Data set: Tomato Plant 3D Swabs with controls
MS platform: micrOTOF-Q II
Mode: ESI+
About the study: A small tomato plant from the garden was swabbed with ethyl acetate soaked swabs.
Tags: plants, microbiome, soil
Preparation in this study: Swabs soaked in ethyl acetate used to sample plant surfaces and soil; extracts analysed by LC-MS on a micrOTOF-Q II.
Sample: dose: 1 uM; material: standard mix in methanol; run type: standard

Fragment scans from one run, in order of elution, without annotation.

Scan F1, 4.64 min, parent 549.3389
peak_mz,height
179.078,105
276.162,180
277.165,101
304.155,185
322.161,495
378.224,214
434.250,348
435.250,166
437.212,147
489.321,197
490.344,99
546.375,999
547.374,559
549.342,350

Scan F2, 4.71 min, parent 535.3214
peak_mz,height
185.078,38
213.075,40
225.115,38
269.143,38
363.181,49
421.256,44
423.198,87
425.208,141
474.388,66
475.304,84
477.305,47
479.252,122
480.259,36
535.317,999

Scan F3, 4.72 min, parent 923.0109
peak_mz,height
248.919,95
321.926,229
339.938,133
433.942,98
453.947,197
543.960,90
545.956,189
565.964,329
655.969,90
677.974,565
678.978,159
789.989,761
790.995,150
923.011,999

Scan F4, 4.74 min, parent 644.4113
peak_mz,height
358.227,71
360.145,203
361.141,73
376.236,87
432.240,73
472.268,460
473.267,155
532.289,159
580.371,78
584.394,442
585.391,253
586.401,99
641.421,79
644.414,999

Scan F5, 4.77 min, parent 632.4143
peak_mz,height
179.112,144
278.164,160
341.205,163
417.261,205
418.280,182
458.262,156
518.280,144
520.285,141
569.401,167
570.380,201
571.403,243
573.402,175
629.409,999
630.414,566

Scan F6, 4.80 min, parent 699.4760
peak_mz,height
288.927,8
379.155,6
505.331,7
557.474,6
593.223,5
629.408,6
639.451,7
679.488,7
696.466,10
699.477,999

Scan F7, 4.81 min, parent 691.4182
peak_mz,height
371.216,8
389.256,8
447.286,8
448.289,7
505.336,15
563.368,9
621.407,20
622.413,8
687.887,7
689.443,16
691.418,999

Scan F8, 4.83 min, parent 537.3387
peak_mz,height
193.057,169
211.060,159
307.097,61
362.175,87
363.193,77
364.175,80
365.201,55
423.202,317
475.296,261
476.297,73
479.254,68
497.277,121
534.351,66
535.321,999

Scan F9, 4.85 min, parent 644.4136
peak_mz,height
256.131,139
319.131,67
360.142,120
376.250,75
431.252,79
472.268,377
473.284,97
514.281,115
515.386,150
532.284,245
584.390,346
585.389,183
586.403,58
644.416,999

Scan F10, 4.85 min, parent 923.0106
peak_mz,height
250.914,146
319.930,186
321.926,187
341.936,110
453.945,161
545.958,119
565.960,322
657.966,178
675.981,122
677.976,582
678.972,131
789.992,999
790.995,152
923.013,945

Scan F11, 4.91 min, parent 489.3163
peak_mz,height
224.126,14
247.053,16
265.071,46
266.073,9
376.196,9
377.195,340
378.196,96
379.199,28
460.379,16
485.334,16
486.339,33
487.350,15
489.316,999

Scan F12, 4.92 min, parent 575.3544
peak_mz,height
205.090,80
269.107,107
349.188,110
351.105,94
403.204,202
461.300,129
462.293,91
463.229,283
464.252,85
465.250,79
515.334,200
572.393,151
573.424,403
575.358,999

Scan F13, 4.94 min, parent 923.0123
peak_mz,height
319.931,163
321.927,267
431.947,133
433.946,222
453.949,258
545.953,246
565.964,265
566.949,149
657.970,167
677.972,815
678.967,163
789.986,930
790.988,176
923.007,999

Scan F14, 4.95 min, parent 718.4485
peak_mz,height
260.161,266
288.150,178
316.151,167
334.159,301
430.212,169
486.279,193
542.361,193
598.409,262
655.425,171
656.417,241
658.422,447
659.432,200
716.444,267
718.450,999

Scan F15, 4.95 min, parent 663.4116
peak_mz,height
335.219,111
338.146,97
358.178,102
438.161,122
491.251,95
493.278,132
548.338,134
589.325,123
601.381,141
607.410,107
619.488,161
660.452,95
661.408,148
663.410,999

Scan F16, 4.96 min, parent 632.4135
peak_mz,height
233.086,57
251.094,174
262.144,58
293.174,104
308.150,63
460.266,168
461.268,53
520.285,83
572.392,259
573.397,160
575.350,118
629.425,63
630.403,120
632.414,999

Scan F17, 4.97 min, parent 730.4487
peak_mz,height
277.189,12
305.144,17
389.252,17
498.273,26
538.394,17
632.402,14
649.481,17
671.455,48
686.425,13
688.482,14
712.770,15
727.471,15
728.038,15
728.497,999

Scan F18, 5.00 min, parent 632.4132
peak_mz,height
251.102,124
266.140,125
293.171,404
308.149,239
460.265,202
461.272,75
520.282,107
570.377,115
572.391,380
573.395,178
575.351,112
629.408,109
630.398,210
632.414,999

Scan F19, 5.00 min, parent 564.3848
peak_mz,height
197.088,109
258.134,623
259.143,190
298.346,90
370.256,999
392.236,470
452.260,184
482.380,588
483.374,127
504.362,794
505.369,269
521.398,83
562.855,85
564.386,820

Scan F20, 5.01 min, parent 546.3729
peak_mz,height
183.065,20
207.065,19
225.079,48
281.139,18
377.193,69
432.235,68
434.251,180
435.260,28
437.213,54
489.320,86
490.309,25
543.420,146
544.367,162
546.374,999

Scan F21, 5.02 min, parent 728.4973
peak_mz,height
319.196,5
346.162,7
448.294,7
463.308,26
506.330,9
558.309,7
649.474,14
670.443,9
671.458,31
672.455,6
685.441,20
686.441,5
722.093,6
728.500,999

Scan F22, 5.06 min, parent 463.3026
peak_mz,height
351.178,154
352.183,25
353.193,28
407.243,12
460.322,11
461.344,7
463.302,999

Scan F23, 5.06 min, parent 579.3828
peak_mz,height
353.113,35
355.138,51
393.184,30
446.247,34
448.226,28
449.244,39
464.259,34
465.244,220
466.246,51
467.260,212
468.270,57
576.385,81
577.368,558
579.386,999

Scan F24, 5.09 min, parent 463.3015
peak_mz,height
351.182,168
352.184,26
353.184,44
407.237,35
419.158,21
423.328,29
424.321,16
460.325,20
461.346,31
463.303,999

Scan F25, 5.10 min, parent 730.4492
peak_mz,height
254.154,157
282.151,128
300.160,320
306.170,203
318.171,161
346.166,365
498.283,143
558.306,150
610.407,166
670.424,437
671.432,155
672.438,227
728.496,328
730.451,999

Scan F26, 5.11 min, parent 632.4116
peak_mz,height
161.134,197
205.128,182
248.131,474
266.139,426
267.137,186
293.173,999
461.274,153
477.319,244
491.323,192
569.397,214
570.379,167
572.395,171
630.406,184
632.419,742

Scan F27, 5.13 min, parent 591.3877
peak_mz,height
367.135,34
368.139,8
405.189,11
413.303,8
423.200,8
461.245,27
462.253,7
478.267,8
479.259,220
480.261,69
481.254,10
517.314,9
535.323,13
591.386,999

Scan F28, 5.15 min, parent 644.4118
peak_mz,height
280.154,113
320.151,108
472.266,274
474.283,145
477.316,258
478.313,123
532.288,178
534.304,164
584.393,359
585.391,204
586.405,320
587.419,84
642.432,152
644.413,999

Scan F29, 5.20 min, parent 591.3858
peak_mz,height
136.116,32
367.132,24
405.181,26
461.248,95
479.257,296
480.265,88
481.269,25
483.396,15
517.309,40
518.317,16
535.332,16
588.436,13
589.404,62
591.385,999

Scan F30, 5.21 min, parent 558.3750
peak_mz,height
236.131,158
254.143,141
303.159,99
305.172,209
386.230,150
388.243,681
391.280,127
446.249,129
448.266,447
449.268,80
498.350,171
500.369,999
501.372,221
558.375,481

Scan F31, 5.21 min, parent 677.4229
peak_mz,height
393.144,101
450.220,70
477.314,247
505.273,306
506.273,106
562.329,69
565.285,79
566.297,98
617.395,632
618.411,345
619.410,99
674.461,144
675.460,118
677.422,999

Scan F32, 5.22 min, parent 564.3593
peak_mz,height
197.083,66
254.137,53
388.252,89
389.252,71
448.267,84
449.271,98
500.369,87
501.373,246
502.379,69
503.336,193
560.388,275
561.395,999
562.397,302
564.359,141

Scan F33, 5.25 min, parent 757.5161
peak_mz,height
217.107,14
226.950,16
391.286,12
478.325,26
525.657,12
560.395,35
646.370,11
697.475,21
698.469,30
700.502,13
703.931,12
753.503,12
755.516,51
757.518,999

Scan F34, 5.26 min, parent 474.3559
peak_mz,height
153.055,15
171.065,23
248.096,9
250.106,14
305.170,7
360.217,35
361.208,12
362.229,181
363.232,47
364.233,8
365.191,52
417.300,16
472.338,69
474.354,999

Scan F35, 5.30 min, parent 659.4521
peak_mz,height
228.138,183
246.148,375
256.131,197
274.144,461
292.154,711
310.167,199
374.154,250
426.259,414
486.279,803
487.281,177
538.382,249
546.299,399
598.403,999
599.409,379

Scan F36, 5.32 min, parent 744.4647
peak_mz,height
295.166,229
300.156,211
318.165,192
379.222,508
380.222,204
491.347,278
551.365,188
573.347,165
625.451,289
663.496,239
684.443,291
685.470,999
686.473,435
744.462,641

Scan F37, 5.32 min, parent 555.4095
peak_mz,height
234.103,247
243.145,231
374.237,247
386.221,349
391.282,392
446.242,440
486.359,999
487.355,279
496.369,183
499.344,215
552.552,333
553.393,317
553.574,220
555.407,381

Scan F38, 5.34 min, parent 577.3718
peak_mz,height
247.111,76
249.138,100
250.127,70
266.145,81
461.283,102
462.289,158
465.236,100
467.258,198
513.374,115
514.371,170
573.398,486
574.405,999
575.414,254
577.370,529

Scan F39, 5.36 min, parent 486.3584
peak_mz,height
262.106,33
263.107,5
374.231,327
375.233,62
376.237,11
486.356,999

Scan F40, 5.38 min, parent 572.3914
peak_mz,height
202.129,70
203.123,34
247.105,32
248.130,111
266.140,86
267.146,42
288.121,39
400.250,172
401.245,89
460.265,141
461.280,84
512.373,289
513.375,87
572.391,999

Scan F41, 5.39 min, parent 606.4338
peak_mz,height
217.122,377
235.134,211
258.154,464
276.161,999
277.162,118
304.159,116
322.164,560
336.182,439
364.172,193
382.186,115
434.290,451
435.285,96
494.310,172
606.430,587

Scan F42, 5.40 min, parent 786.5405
peak_mz,height
150.127,41
151.131,12
333.099,10
339.911,9
647.406,15
659.453,12
778.457,8
781.539,7
782.480,10
783.574,16
784.425,7
784.580,15
785.039,8
786.541,999

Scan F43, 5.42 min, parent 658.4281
peak_mz,height
269.152,451
333.144,199
334.130,199
353.210,305
381.275,346
417.274,170
443.327,236
465.331,323
487.316,200
547.328,312
577.454,352
599.439,999
600.445,496
658.438,176

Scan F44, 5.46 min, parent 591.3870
peak_mz,height
165.058,11
213.073,24
419.239,22
423.198,17
479.259,156
480.266,47
481.275,57
482.279,15
531.366,30
532.362,11
533.383,16
535.326,35
589.406,13
591.387,999

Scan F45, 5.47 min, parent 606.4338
peak_mz,height
217.124,38
258.146,39
276.161,341
277.163,48
280.150,41
304.155,246
305.157,84
322.167,999
323.168,128
388.286,60
434.291,312
435.295,70
546.412,95
606.433,57

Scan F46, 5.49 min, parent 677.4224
peak_mz,height
237.084,255
239.096,545
294.137,842
305.167,261
335.219,779
391.282,999
392.286,479
421.253,917
422.256,456
617.401,268
619.420,248
674.459,937
675.466,589
677.425,512

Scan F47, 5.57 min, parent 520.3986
peak_mz,height
149.096,70
163.112,56
190.123,70
191.108,138
209.117,69
232.132,82
250.145,999
251.148,204
278.140,371
296.151,320
297.153,59
408.275,214
409.277,90
520.398,603

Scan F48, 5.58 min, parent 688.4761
peak_mz,height
205.086,106
251.095,363
308.150,104
325.171,72
404.196,70
516.330,163
519.293,84
576.347,141
628.457,197
629.459,157
631.417,189
632.437,72
686.461,122
688.476,999

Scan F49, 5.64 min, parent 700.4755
peak_mz,height
246.151,70
256.135,124
274.147,108
292.153,59
302.142,83
320.151,298
321.154,92
416.204,150
528.330,317
529.331,130
588.349,143
640.457,285
641.457,155
700.478,999

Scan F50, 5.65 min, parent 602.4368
peak_mz,height
179.067,63
225.075,160
321.130,53
378.186,70
433.256,79
488.305,127
489.309,64
490.312,278
491.306,86
493.278,253
545.379,326
546.382,90
600.423,279
602.437,999

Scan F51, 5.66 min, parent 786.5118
peak_mz,height
254.153,153
255.150,106
300.157,342
328.152,96
346.166,413
365.186,114
407.283,102
545.368,131
554.341,148
614.362,103
726.493,319
727.512,343
728.518,127
786.513,999

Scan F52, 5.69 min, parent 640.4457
peak_mz,height
276.127,64
640.444,999

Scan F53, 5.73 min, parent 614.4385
peak_mz,height
334.124,10
335.125,7
372.173,24
390.187,120
391.194,46
428.241,11
502.313,377
503.315,132
504.319,34
558.372,10
561.576,7
611.921,8
612.411,9
614.438,999

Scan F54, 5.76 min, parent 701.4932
peak_mz,height
228.138,419
256.128,612
274.150,548
302.141,365
320.149,891
321.148,376
459.328,580
460.310,419
528.341,462
579.994,462
589.384,999
590.385,698
640.446,741
669.457,408

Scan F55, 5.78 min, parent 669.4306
peak_mz,height
445.192,859
463.483,952
557.300,906
626.798,929
666.464,999

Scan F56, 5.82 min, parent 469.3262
peak_mz,height
329.168,242
467.104,68
469.332,999

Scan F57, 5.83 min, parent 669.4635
peak_mz,height
353.082,27
441.234,35
469.337,32
470.309,17
553.355,29
571.057,28
665.482,53
666.480,110
667.481,35
669.464,999

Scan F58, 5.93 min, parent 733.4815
peak_mz,height
235.096,79
279.089,143
297.095,145
449.218,62
561.337,183
617.396,57
621.364,194
622.374,100
673.463,235
674.460,120
675.473,62
730.519,160
731.520,69
733.486,999

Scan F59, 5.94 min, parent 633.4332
peak_mz,height
158.963,92
335.102,51
347.189,82
409.194,64
410.185,49
411.199,54
521.302,586
522.312,70
523.323,532
524.334,56
535.318,56
562.165,68
579.389,55
633.433,999

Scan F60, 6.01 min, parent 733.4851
peak_mz,height
233.084,88
261.076,147
279.087,478
297.096,191
298.104,100
449.215,112
477.317,98
561.339,199
621.359,180
673.462,325
674.466,220
730.516,199
731.520,83
733.484,999
